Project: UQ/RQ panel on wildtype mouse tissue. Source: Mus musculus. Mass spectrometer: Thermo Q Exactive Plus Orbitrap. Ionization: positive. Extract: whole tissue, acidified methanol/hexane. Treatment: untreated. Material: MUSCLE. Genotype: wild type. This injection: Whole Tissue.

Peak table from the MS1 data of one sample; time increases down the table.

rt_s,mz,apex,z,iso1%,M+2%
5,763.619,2.9e4,-,-,-
6,763.596,2.6e4,-,-,-
8,763.595,2.6e4,-,-,-
10,665.462,2.5e4,1,17,-
10,763.596,2.8e4,-,-,-
11,601.524,2.2e4,-,-,-
12,729.419,3.3e4,1,38,-
12,680.482,2.5e4,1,52,-
12,625.394,2.1e4,-,-,-
13,763.618,3.5e4,-,-,-
13,752.546,2.2e4,-,-,-
13,763.597,2.9e4,-,-,-
18,763.597,2.7e4,-,-,-
20,641.367,5.5e4,-,-,-
20,685.392,5.3e4,1,40,-
20,729.419,4.4e4,1,43,-
20,763.618,3.0e4,-,-,-
20,773.434,2.7e4,-,-,-
20,625.396,2.3e4,-,-,-
23,763.596,3.0e4,-,-,-
28,678.479,2.1e4,-,-,-
28,801.687,3.0e4,-,-,-
28,768.559,2.7e4,-,-,-
28,625.514,2.3e4,-,-,-
28,634.455,2.3e4,1,44,-
29,763.595,5.6e4,-,-,-
29,810.605,4.6e4,-,-,-
29,872.708,4.1e4,1,50,-
29,726.547,2.7e4,1,42,-
29,625.404,2.7e4,-,-,-
29,719.580,2.2e4,-,-,-
29,700.531,2.1e4,1,52,64
29,917.570,3.3e4,1,51,-
29,817.713,3.0e4,-,-,-
29,773.079,2.8e4,1,31,-
29,626.082,2.5e4,-,-,-
29,818.593,2.8e4,-,-,-
29,603.534,5.1e4,1,44,-
29,620.440,4.9e4,-,-,-
29,625.395,4.1e4,1,43,-
29,601.524,3.5e4,1,40,-
29,713.445,3.0e4,-,-,-
29,708.503,3.7e4,1,46,-
29,669.420,2.7e4,1,48,-
29,680.483,4.1e4,-,-,-
29,817.451,2.4e4,-,-,-
32,763.617,3.1e4,-,-,-
32,701.409,2.1e4,1,41,-
38,888.570,3.7e4,-,-,-
40,763.597,3.0e4,-,-,-
40,616.464,3.6e4,1,29,-
40,625.394,2.4e4,1,28,-
40,641.367,5.1e4,-,-,-
40,680.482,2.4e4,1,59,-
40,669.421,2.1e4,1,39,-
40,720.582,2.1e4,1,39,-
40,629.548,3.2e4,-,-,-
41,763.618,3.2e4,-,-,-
41,774.543,3.1e4,-,-,-
41,665.463,2.3e4,-,-,-
41,601.522,2.0e4,-,-,-
41,729.419,4.3e4,-,-,-
41,773.434,3.0e4,-,-,-
41,642.371,2.4e4,-,-,-
41,763.597,2.9e4,-,-,-
41,752.546,2.3e4,-,-,-
42,720.580,2.3e4,-,-,-
42,657.364,3.4e4,1,32,-
43,906.604,2.3e4,-,-,-
44,763.618,3.2e4,-,-,-
44,767.560,2.5e4,-,-,-
45,925.516,2.5e4,1,61,-
45,830.509,3.7e4,1,55,23
46,833.441,2.9e4,-,-,-
49,773.433,2.3e4,-,-,-
49,625.394,2.3e4,1,37,-
49,752.545,2.3e4,-,-,-
50,774.549,2.7e4,-,-,-
50,763.597,3.5e4,-,-,-
51,708.502,2.7e4,-,-,-
52,713.447,5.7e4,1,41,-
52,601.523,4.8e4,1,49,-
52,818.461,4.4e4,-,-,-
52,701.408,4.4e4,1,42,-
52,757.467,3.9e4,-,-,-
52,680.483,3.2e4,-,-,-
52,829.725,3.1e4,-,-,-
52,709.504,3.0e4,-,-,-
52,655.383,2.6e4,-,-,-
52,611.356,2.5e4,-,-,-
52,782.569,2.1e4,1,35,-
52,810.607,2.6e4,-,-,-
53,763.597,3.1e4,-,-,-
53,771.537,3.4e4,-,-,-
53,763.617,3.1e4,-,-,-
55,708.492,5.1e4,-,-,-
58,777.563,2.1e4,-,-,-
59,777.569,2.2e4,-,-,-
59,763.597,2.8e4,-,-,-
60,680.482,4.9e4,1,42,-
60,758.577,2.3e4,-,-,-
61,774.553,2.2e4,1,72,-
61,773.438,3.8e4,-,-,-
61,751.546,3.6e4,1,66,-
61,817.453,2.7e4,1,33,-
61,861.504,2.2e4,1,52,-
61,625.394,4.1e4,1,35,-
61,669.421,3.7e4,-,-,-
61,713.445,3.3e4,-,-,-
63,763.618,3.3e4,-,-,-
63,701.410,2.3e4,-,-,-
64,652.537,3.6e4,-,-,-
64,763.597,3.0e4,-,-,-
65,758.577,2.3e4,-,-,-
68,763.597,2.9e4,-,-,-
68,665.463,2.1e4,-,-,-
68,702.537,2.2e4,1,59,-
69,708.504,5.5e4,1,47,-
69,625.394,5.2e4,1,31,-
69,669.420,4.8e4,1,34,-
69,817.468,4.2e4,-,-,-
69,861.506,3.5e4,-,-,-
69,701.408,3.3e4,1,50,-
69,713.444,3.3e4,1,36,-
69,601.528,3.1e4,1,44,-
69,855.744,2.8e4,-,-,-
70,773.434,2.9e4,-,-,-
70,653.547,2.1e4,-,-,-
70,746.608,2.2e4,-,-,-
70,658.511,3.0e4,1,37,-
70,720.580,2.4e4,-,-,-
72,787.617,3.1e4,-,-,-
72,763.597,3.0e4,-,-,-
73,614.485,4.7e4,1,38,-
77,804.597,2.1e4,-,-,-
80,680.481,2.2e4,-,-,-
81,729.419,3.5e4,-,-,-
81,601.524,2.7e4,1,39,-
81,685.392,4.5e4,-,-,-
81,720.580,2.2e4,-,-,-
81,818.594,2.7e4,-,-,-
82,718.558,4.2e4,-,-,-
82,716.552,5.6e4,-,-,-
83,717.557,2.2e4,-,-,-
87,625.393,5.0e4,-,-,-
87,601.519,2.2e4,-,-,-
87,669.420,3.7e4,1,37,-
87,713.445,2.5e4,-,-,-
87,701.410,2.2e4,-,-,-
87,817.453,2.4e4,-,-,-
89,629.513,3.2e4,-,-,-
89,801.685,2.2e4,-,-,-
90,818.593,2.9e4,-,-,-
91,758.578,2.3e4,-,-,-
94,773.438,5.7e4,-,-,-
94,680.482,4.5e4,-,-,-
94,817.468,3.3e4,-,-,-
94,730.423,3.1e4,1,52,-
94,601.523,2.5e4,1,38,-
95,747.503,2.2e4,-,-,-
95,628.541,5.8e4,-,-,-
98,616.177,2.4e4,-,-,-
101,686.541,2.1e4,-,-,-
101,817.453,2.3e4,-,-,-
102,729.419,5.5e4,1,34,11
102,669.421,2.7e4,1,41,-
102,625.393,2.6e4,1,33,-
102,818.595,2.4e4,-,-,-
102,720.581,2.2e4,-,-,-
105,642.516,2.6e4,1,45,-
106,708.505,3.7e4,1,43,13
107,680.482,4.8e4,1,45,-
107,601.523,2.5e4,1,39,-
107,744.564,2.1e4,-,-,-
109,804.561,2.1e4,-,-,-
109,773.437,3.2e4,1,32,-
109,625.395,2.8e4,-,-,-
109,752.546,2.3e4,-,-,-
113,770.569,2.3e4,-,-,-
118,818.586,2.0e4,-,-,-
121,680.484,2.2e4,-,-,-
122,625.394,2.9e4,1,37,-
122,773.439,3.2e4,1,36,-
122,729.419,4.6e4,1,50,17
122,669.420,2.4e4,1,38,-
122,817.453,2.2e4,-,-,-
134,680.482,3.3e4,1,43,-
140,757.469,5.0e4,-,-,-
140,620.439,4.8e4,-,-,-
140,701.410,4.6e4,1,39,-
140,601.520,4.1e4,-,-,-
140,801.496,3.2e4,-,-,-
140,611.354,2.3e4,-,-,-
140,655.384,2.3e4,-,-,-
140,752.540,2.1e4,-,-,-
141,817.454,3.0e4,-,-,-
141,720.577,2.0e4,-,-,-
143,746.606,2.2e4,-,-,-
143,818.598,2.1e4,-,-,-
147,746.604,2.0e4,-,-,-
147,680.482,5.0e4,1,46,-
147,708.504,4.9e4,-,-,-
148,747.503,2.0e4,-,-,-
149,601.523,5.3e4,1,38,-
149,665.462,5.1e4,1,17,-
149,713.445,5.0e4,-,-,-
149,701.410,3.7e4,-,-,-
149,861.500,3.7e4,-,-,-
149,757.467,3.2e4,-,-,-
149,818.459,2.9e4,-,-,-
149,611.356,2.3e4,-,-,-
149,801.494,2.1e4,-,-,-
149,720.581,2.1e4,-,-,-
151,773.444,2.2e4,1,36,-
158,601.523,2.0e4,-,-,-
159,708.506,5.5e4,-,-,-
159,729.420,5.1e4,-,-,-
159,773.438,3.6e4,1,20,-
159,625.393,2.9e4,-,-,-
159,669.420,2.5e4,1,29,-
160,748.513,2.2e4,-,-,-
161,686.397,2.1e4,-,-,-
168,817.453,2.2e4,-,-,-
168,746.604,2.1e4,-,-,-
168,810.608,2.5e4,-,-,-
170,625.394,5.4e4,1,34,-
170,817.466,4.7e4,-,-,-
170,669.421,4.4e4,1,34,-
170,601.519,4.0e4,1,43,-
170,713.443,3.2e4,1,43,-
170,861.504,2.6e4,-,-,-
170,757.461,2.3e4,-,-,-
170,701.409,2.3e4,-,-,-
178,620.439,5.7e4,-,-,-
178,669.420,5.6e4,1,36,-
178,713.444,4.6e4,-,-,-
178,701.409,3.0e4,-,-,-
178,665.463,2.5e4,-,-,-
178,817.453,2.5e4,-,-,-
198,773.441,3.5e4,1,40,-
198,713.446,2.2e4,1,33,-
199,625.394,2.9e4,1,41,-
199,669.421,2.4e4,1,49,-
204,680.482,3.3e4,1,46,-
205,601.518,2.2e4,1,32,-
235,629.550,3.3e4,-,-,-
235,818.601,3.0e4,-,-,-
236,817.716,3.2e4,-,-,-
236,844.600,2.2e4,-,-,-
236,771.512,2.1e4,1,54,-
237,801.692,2.6e4,-,-,-
237,625.515,2.5e4,1,52,-
237,804.567,2.2e4,-,-,-
237,767.562,4.0e4,-,-,-
238,740.545,2.7e4,1,40,-
239,841.568,5.7e4,-,-,-
239,747.501,4.0e4,-,-,-
239,816.567,3.7e4,-,-,-
239,769.569,4.0e4,-,-,-
240,746.606,4.5e4,-,-,-
240,748.514,4.3e4,-,-,-
240,718.572,4.1e4,1,50,-
240,653.551,2.9e4,1,52,-
240,798.530,3.2e4,1,48,-
240,889.548,2.1e4,-,-,-
241,749.529,5.6e4,-,-,-
241,770.578,4.4e4,-,-,-
241,720.580,4.2e4,-,-,-
241,765.542,3.7e4,-,-,-
241,830.565,2.6e4,-,-,-
241,619.443,2.6e4,-,-,-
242,750.538,5.5e4,-,-,-
242,818.451,4.2e4,-,-,-
242,804.579,2.6e4,-,-,-
242,745.568,4.1e4,-,-,-
242,852.659,2.8e4,-,-,-
242,724.525,2.3e4,-,-,-
242,606.556,2.3e4,-,-,-
243,679.476,3.6e4,-,-,-
243,648.483,3.2e4,-,-,-
243,781.566,2.0e4,-,-,-
243,782.570,5.3e4,-,-,-
244,808.583,3.7e4,1,49,-
246,814.523,2.9e4,-,-,-
246,833.442,2.8e4,-,-,-
247,856.739,3.0e4,-,-,-
247,704.527,2.2e4,-,-,-
247,716.555,5.6e4,-,-,-
247,784.593,5.0e4,-,-,-
247,881.752,4.2e4,-,-,-
247,783.579,3.9e4,-,-,-
247,809.598,3.8e4,-,-,-
247,604.407,3.2e4,-,-,-
247,883.766,3.1e4,-,-,-
247,807.566,3.0e4,-,-,-
247,619.531,2.8e4,-,-,-
247,651.552,2.1e4,-,-,-
248,617.511,4.6e4,1,51,-
248,615.487,4.5e4,-,-,-
248,853.720,4.0e4,1,53,-
248,656.519,3.8e4,-,-,-
248,874.793,3.7e4,-,-,-
248,819.453,3.7e4,-,-,-
248,879.740,3.4e4,1,56,-
248,886.727,3.1e4,-,-,-
248,845.718,2.7e4,-,-,-
248,718.550,2.5e4,-,-,-
248,820.621,2.3e4,-,-,-
248,829.722,2.1e4,-,-,-
248,691.461,4.1e4,-,-,-
248,660.494,2.9e4,-,-,-
248,643.538,2.4e4,-,-,-
248,609.506,2.2e4,-,-,-
248,863.499,2.2e4,-,-,-
248,698.543,2.2e4,-,-,-
248,606.976,2.2e4,-,-,-
248,969.686,2.0e4,-,-,-
249,810.578,5.6e4,-,-,-
249,629.485,5.4e4,-,-,-
249,600.606,4.8e4,-,-,-
249,802.498,4.7e4,-,-,-
249,812.515,4.2e4,-,-,-
249,843.698,3.5e4,1,55,-
249,924.766,3.2e4,-,-,-
249,887.733,3.2e4,-,-,-
249,626.602,2.7e4,-,-,-
249,607.489,2.5e4,-,-,-
249,710.595,2.5e4,-,-,-
249,800.591,2.5e4,-,-,-
249,715.430,2.5e4,-,-,-
249,889.546,2.4e4,-,-,-
249,823.645,2.3e4,-,-,-
249,846.516,2.1e4,-,-,-
250,744.577,5.8e4,-,-,-
250,648.983,4.3e4,-,-,-
250,689.520,3.5e4,-,-,-
250,857.510,3.1e4,-,-,-
250,876.652,2.2e4,-,-,-
250,606.466,3.5e4,-,-,-
250,723.045,3.3e4,-,-,-
250,832.638,2.9e4,-,-,-
250,717.566,2.8e4,-,-,-
250,608.485,2.5e4,-,-,-
250,670.522,2.4e4,-,-,-
250,610.498,2.4e4,-,-,-
251,707.484,4.1e4,-,-,-
251,604.450,3.3e4,-,-,-
251,752.067,2.9e4,-,-,-
251,635.989,2.8e4,-,-,-
251,694.028,2.8e4,-,-,-
251,854.567,2.8e4,-,-,-
251,916.791,2.5e4,-,-,-
251,958.717,2.5e4,-,-,-
251,934.569,5.8e4,-,-,-
251,614.483,5.5e4,-,-,-
251,737.483,5.2e4,-,-,-
251,600.472,5.0e4,-,-,-
251,683.385,4.7e4,1,45,-
251,727.412,4.7e4,1,37,-
251,836.572,4.5e4,-,-,-
251,616.623,3.9e4,-,-,-
251,771.594,3.9e4,-,-,-
251,783.591,3.9e4,-,-,-
251,723.472,3.8e4,-,-,-
251,618.419,3.8e4,-,-,-
251,681.502,3.3e4,-,-,-
251,700.413,3.2e4,-,-,-
251,804.609,3.0e4,-,-,-
251,754.493,2.9e4,-,-,-
251,692.510,2.9e4,-,-,-
251,726.597,2.8e4,-,-,-
251,756.574,2.7e4,-,-,-
251,833.574,2.5e4,-,-,-
251,662.443,2.5e4,-,-,-
251,641.455,2.5e4,-,-,-
251,798.650,2.4e4,-,-,-
251,744.425,2.2e4,-,-,-
251,635.495,2.2e4,-,-,-
251,725.446,2.1e4,-,-,-
251,626.589,2.1e4,-,-,-
251,776.452,2.1e4,-,-,-
251,643.462,2.1e4,-,-,-
252,871.720,5.6e4,-,-,-
252,631.476,5.3e4,-,-,-
252,747.512,5.2e4,-,-,-
252,700.544,5.1e4,-,-,-
252,612.505,4.8e4,-,-,-
252,765.066,4.7e4,-,-,-
252,923.631,4.3e4,-,-,-
252,671.428,3.8e4,-,-,-
252,904.693,3.5e4,-,-,-
252,619.963,3.3e4,-,-,-
252,765.543,3.3e4,-,-,-
252,949.548,3.2e4,-,-,-
252,630.476,3.2e4,-,-,-
252,665.010,3.1e4,-,-,-
252,771.436,2.7e4,-,-,-
252,767.501,2.6e4,-,-,-
252,964.734,2.3e4,-,-,-
253,635.401,5.8e4,1,42,74
